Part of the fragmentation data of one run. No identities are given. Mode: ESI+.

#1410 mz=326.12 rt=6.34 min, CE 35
127.15 10
164.07 11
254.05 16
259.96 14
270.28 10
272.09 39
282.17 10
289.20 16
289.90 100
308.08 10

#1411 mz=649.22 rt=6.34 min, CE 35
240.90 91
271.26 59
289.00 100
324.75 97
337.18 70
442.12 82
487.18 43
630.09 78

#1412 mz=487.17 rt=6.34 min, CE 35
288.83 13
296.72 6
309.96 8
324.97 100
338.50 5
357.02 11
399.26 5
469.24 20

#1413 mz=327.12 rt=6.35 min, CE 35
174.98 12
215.01 14
250.91 35
254.97 11
270.98 16
273.00 20
284.18 29
288.52 12
290.90 100
309.16 22

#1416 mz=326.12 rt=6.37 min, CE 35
162.98 5
164.08 6
253.95 8
259.89 6
269.34 5
270.26 5
272.13 27
282.06 10
289.81 100
308.09 8

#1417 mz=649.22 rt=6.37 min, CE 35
271.12 23
288.58 26
307.25 60
324.78 100
341.16 79
461.21 28
469.21 37
476.79 21
592.10 46
621.62 57

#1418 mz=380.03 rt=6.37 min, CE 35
311.95 100

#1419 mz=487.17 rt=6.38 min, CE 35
148.07 61
162.78 14
229.26 15
259.21 14
325.07 100
330.94 14
442.16 23
443.49 31
469.35 76
478.62 18

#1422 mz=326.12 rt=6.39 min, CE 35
163.08 10
164.08 9
253.89 11
259.41 8
270.22 7
272.05 25
282.09 12
289.15 12
289.88 100
308.04 12

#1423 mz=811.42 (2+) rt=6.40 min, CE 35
666.39 19
680.22 57
680.94 16
722.80 17
736.72 100
737.51 32
788.52 26
793.64 14
1066.79 14
1165.54 19

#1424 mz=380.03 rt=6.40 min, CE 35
311.95 100

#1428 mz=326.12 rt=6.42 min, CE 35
164.04 12
254.04 9
259.93 24
269.17 14
270.25 20
271.98 29
282.07 23
289.38 37
290.05 100
308.16 13

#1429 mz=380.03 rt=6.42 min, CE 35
311.96 100

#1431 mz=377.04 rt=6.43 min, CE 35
308.02 35
309.02 100

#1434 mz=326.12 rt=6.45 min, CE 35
163.04 12
254.08 13
259.92 23
269.13 23
270.23 18
272.00 28
282.08 20
289.36 31
289.99 100
307.94 9

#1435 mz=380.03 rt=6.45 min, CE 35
311.95 100

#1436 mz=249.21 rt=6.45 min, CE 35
101.11 6
114.98 34
117.22 11
173.04 100
175.05 10
231.10 16

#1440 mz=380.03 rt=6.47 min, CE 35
311.96 100

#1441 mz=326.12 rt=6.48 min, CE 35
126.94 7
236.18 10
254.18 7
259.70 10
269.27 46
270.29 89
272.15 19
282.08 26
289.78 100
308.17 10

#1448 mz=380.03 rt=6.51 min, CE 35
311.94 100

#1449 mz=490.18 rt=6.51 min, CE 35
148.06 100

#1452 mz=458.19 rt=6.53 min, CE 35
134.27 27
163.21 68
197.08 84
277.19 100
278.07 31
300.09 87
368.43 29
439.10 86
440.60 43

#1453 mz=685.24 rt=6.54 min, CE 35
429.68 34
473.36 100
626.50 18
639.00 18

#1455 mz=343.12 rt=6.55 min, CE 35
184.93 13
231.32 11
259.05 10
274.90 25
307.53 100
314.64 26
316.38 10
324.38 73
325.18 40
326.09 55

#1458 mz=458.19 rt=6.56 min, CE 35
207.32 37
213.26 42
275.92 54
276.75 42
290.14 100
295.82 36
310.85 44
369.21 49
397.07 57
414.59 37

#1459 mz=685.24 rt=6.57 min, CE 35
237.10 41
341.07 77
429.90 100
476.49 35
563.42 89

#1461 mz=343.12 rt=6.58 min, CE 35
215.01 23
216.25 25
237.05 28
238.06 49
275.15 36
278.89 25
314.30 61
315.87 100
324.60 48
326.62 50

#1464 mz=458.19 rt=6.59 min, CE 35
204.32 64
273.37 55
308.86 34
342.71 45
362.12 56
368.23 100
396.34 63
412.47 92
416.39 72
441.34 37

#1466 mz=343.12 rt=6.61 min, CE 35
157.17 15
171.03 28
216.90 15
238.00 54
279.08 84
287.27 20
314.50 100
325.07 99
325.93 58
327.29 17

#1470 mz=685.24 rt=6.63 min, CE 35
325.11 100
409.07 68

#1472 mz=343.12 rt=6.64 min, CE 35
167.31 15
245.33 15
275.19 27
279.30 13
282.72 20
296.27 13
314.20 32
315.67 39
324.55 100
325.44 62

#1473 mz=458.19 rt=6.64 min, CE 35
161.33 32
164.11 100
205.01 31
220.98 65
277.87 36
310.29 37
324.84 36
359.41 44
368.08 91
441.42 47

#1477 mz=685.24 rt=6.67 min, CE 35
209.32 100
344.14 48
363.30 44
412.32 21
429.91 57
486.46 73
643.11 34

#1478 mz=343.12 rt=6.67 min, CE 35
162.99 21
181.45 18
243.20 23
271.49 24
273.26 18
275.07 94
314.37 37
324.49 79
325.19 100
326.18 28

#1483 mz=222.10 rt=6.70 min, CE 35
204.07 100

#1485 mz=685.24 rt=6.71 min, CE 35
302.10 37
363.17 26
382.21 24
464.18 28
468.97 100
513.60 45
524.02 15
675.68 18

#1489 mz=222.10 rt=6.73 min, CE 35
152.05 6
204.02 100

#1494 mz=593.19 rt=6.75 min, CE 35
249.12 14
284.99 89
308.85 36
311.09 34
329.08 26
381.19 54
440.53 20
442.86 42
460.93 100
575.19 26

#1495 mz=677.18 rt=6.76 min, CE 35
335.18 63
439.17 59
464.41 49
485.15 16
496.62 29
497.57 100
581.01 40
609.41 27
630.61 40

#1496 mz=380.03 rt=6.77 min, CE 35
311.96 100

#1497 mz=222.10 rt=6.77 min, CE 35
152.20 5
204.08 100

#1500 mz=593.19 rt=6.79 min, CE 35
284.88 100
311.03 34
328.90 15
381.28 32
441.01 19
442.97 14
460.57 36
461.26 15
560.20 14
575.22 15

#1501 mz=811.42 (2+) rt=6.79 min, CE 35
666.26 12
680.47 42
722.80 10
736.33 11
736.99 100
788.27 13
793.68 7
1164.65 8
1165.56 15
1222.56 7

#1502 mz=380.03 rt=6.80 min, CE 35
311.91 100

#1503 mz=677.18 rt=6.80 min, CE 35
311.28 47
351.05 22
365.06 60
397.35 27
465.27 98
485.00 96
495.00 88
496.78 52
659.34 100

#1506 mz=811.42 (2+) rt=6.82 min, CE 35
666.21 11
680.41 60
722.96 19
736.46 19
737.11 100
788.35 18
793.77 10
1066.48 7
1164.58 9
1165.56 20

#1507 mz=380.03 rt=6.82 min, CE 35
311.93 100

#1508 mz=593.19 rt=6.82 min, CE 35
285.10 99
308.72 33
381.10 88
386.87 22
440.83 25
460.88 100
494.71 31
521.05 24
574.72 20
575.36 25

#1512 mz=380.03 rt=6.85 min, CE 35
311.93 100

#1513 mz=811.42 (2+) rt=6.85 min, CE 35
666.51 15
680.38 63
723.17 14
736.80 100
737.47 32
788.28 16
788.91 12
794.02 9
1066.44 9
1165.47 22

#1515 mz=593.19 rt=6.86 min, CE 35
284.96 53
381.32 100
386.77 23
440.97 24
460.49 21
461.10 38
494.93 41
534.26 19
564.82 18
575.09 32

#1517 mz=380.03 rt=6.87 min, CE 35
311.92 100

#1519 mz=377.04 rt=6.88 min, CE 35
308.01 32
308.99 100

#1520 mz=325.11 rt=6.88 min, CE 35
147.14 4
268.15 100
269.13 23
288.87 8

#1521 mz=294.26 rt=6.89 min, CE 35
249.02 100

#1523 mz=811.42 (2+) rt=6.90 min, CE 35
666.22 15
680.19 55
681.00 20
722.82 15
736.77 100
737.56 34
788.60 23
793.53 13
1164.50 10
1165.52 20

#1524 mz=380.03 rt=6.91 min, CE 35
311.93 100

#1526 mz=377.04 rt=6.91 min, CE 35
307.98 30
308.96 100

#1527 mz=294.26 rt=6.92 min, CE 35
249.09 100

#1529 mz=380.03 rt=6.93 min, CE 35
311.92 100

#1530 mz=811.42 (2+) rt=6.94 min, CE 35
666.41 14
679.90 19
680.60 46
722.99 17
736.81 100
737.45 30
788.32 17
793.62 12
1165.53 18
1222.53 11

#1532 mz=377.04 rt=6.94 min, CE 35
308.01 28
308.97 100

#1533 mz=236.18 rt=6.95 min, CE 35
86.09 100
87.11 62
166.06 11

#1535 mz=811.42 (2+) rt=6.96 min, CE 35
666.24 14
680.22 53
680.93 16
722.76 10
736.75 100
737.50 40
788.37 15
788.99 9
793.76 16
1165.52 18

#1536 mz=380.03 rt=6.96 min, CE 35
311.95 100

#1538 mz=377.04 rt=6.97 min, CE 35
307.97 32
308.97 100

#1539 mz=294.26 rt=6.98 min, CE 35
249.06 100

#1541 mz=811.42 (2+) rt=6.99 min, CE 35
666.20 12
679.91 17
680.56 48
722.76 11
736.81 100
737.52 21
788.48 20
793.67 10
1164.52 8
1165.52 18

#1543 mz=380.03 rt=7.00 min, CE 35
312.00 100

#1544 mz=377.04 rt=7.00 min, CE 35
307.98 29
309.04 100

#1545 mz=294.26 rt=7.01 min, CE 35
249.05 100

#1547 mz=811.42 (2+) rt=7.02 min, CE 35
666.46 12
679.80 11
680.51 56
736.78 100
737.47 34
788.49 24
794.17 11
1066.52 10
1164.64 10
1165.51 14

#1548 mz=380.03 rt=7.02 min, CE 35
311.97 100

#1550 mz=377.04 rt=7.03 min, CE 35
308.05 33
308.98 100

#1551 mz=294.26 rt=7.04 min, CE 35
249.04 100

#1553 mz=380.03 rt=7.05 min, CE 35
311.94 100

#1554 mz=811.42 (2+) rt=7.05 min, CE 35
666.42 8
680.02 17
680.63 37
722.98 14
736.94 100
788.56 17
793.60 8
1066.45 7
1165.47 14
1222.55 6

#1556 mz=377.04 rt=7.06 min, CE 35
308.11 43
309.02 100

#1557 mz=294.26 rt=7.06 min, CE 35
249.05 100

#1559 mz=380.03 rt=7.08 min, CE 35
311.96 100

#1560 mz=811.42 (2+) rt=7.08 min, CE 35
666.21 13
680.25 50
681.00 19
722.97 21
736.79 100
737.56 40
788.51 27
794.00 11
1164.47 8
1165.49 21

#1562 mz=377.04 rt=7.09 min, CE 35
308.04 42
308.96 100

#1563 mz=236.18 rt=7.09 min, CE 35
86.12 100
87.19 57
166.17 11

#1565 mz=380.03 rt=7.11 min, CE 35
311.95 100

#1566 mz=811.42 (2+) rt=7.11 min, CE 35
666.24 13
680.25 56
680.87 11
722.86 15
736.75 100
737.47 37
788.47 25
793.96 8
1164.47 10
1165.54 18

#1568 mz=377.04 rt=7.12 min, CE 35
308.01 30
308.99 100

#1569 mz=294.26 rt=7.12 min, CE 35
248.55 9
249.17 100

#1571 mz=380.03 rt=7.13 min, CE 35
311.97 100

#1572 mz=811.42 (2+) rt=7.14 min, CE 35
666.15 8
680.28 44
681.06 10
722.72 10
736.96 100
788.52 22
794.11 7
1066.50 7
1165.51 17
1222.56 7

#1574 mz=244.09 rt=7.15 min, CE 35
112.04 100

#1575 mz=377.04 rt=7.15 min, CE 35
308.05 32
309.09 100

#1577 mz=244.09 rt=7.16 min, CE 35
112.07 100

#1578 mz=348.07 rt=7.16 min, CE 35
119.08 5
136.05 100

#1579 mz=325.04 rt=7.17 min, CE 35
97.05 100
194.92 8
212.82 67
227.10 13
268.13 78
269.28 14

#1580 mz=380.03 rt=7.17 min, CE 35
311.94 100

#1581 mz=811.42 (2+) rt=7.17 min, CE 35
666.36 12
680.28 42
680.98 15
723.02 10
736.94 100
788.31 14
789.01 8
794.08 8
1165.52 16
1222.54 6

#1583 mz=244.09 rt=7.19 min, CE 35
112.03 100

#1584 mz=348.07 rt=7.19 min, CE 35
119.11 5
136.08 100

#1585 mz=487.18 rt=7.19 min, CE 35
243.99 100

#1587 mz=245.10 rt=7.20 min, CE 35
112.04 73
113.03 83
155.03 13
179.11 26
209.05 100
227.17 8

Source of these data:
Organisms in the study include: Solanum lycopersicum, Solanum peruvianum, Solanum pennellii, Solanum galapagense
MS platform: LTQ-FT (Thermo Fisher Scientific)
Sample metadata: tissue: fruit; organism: Solanum lycopersicum; cultivar: Furikoma
Data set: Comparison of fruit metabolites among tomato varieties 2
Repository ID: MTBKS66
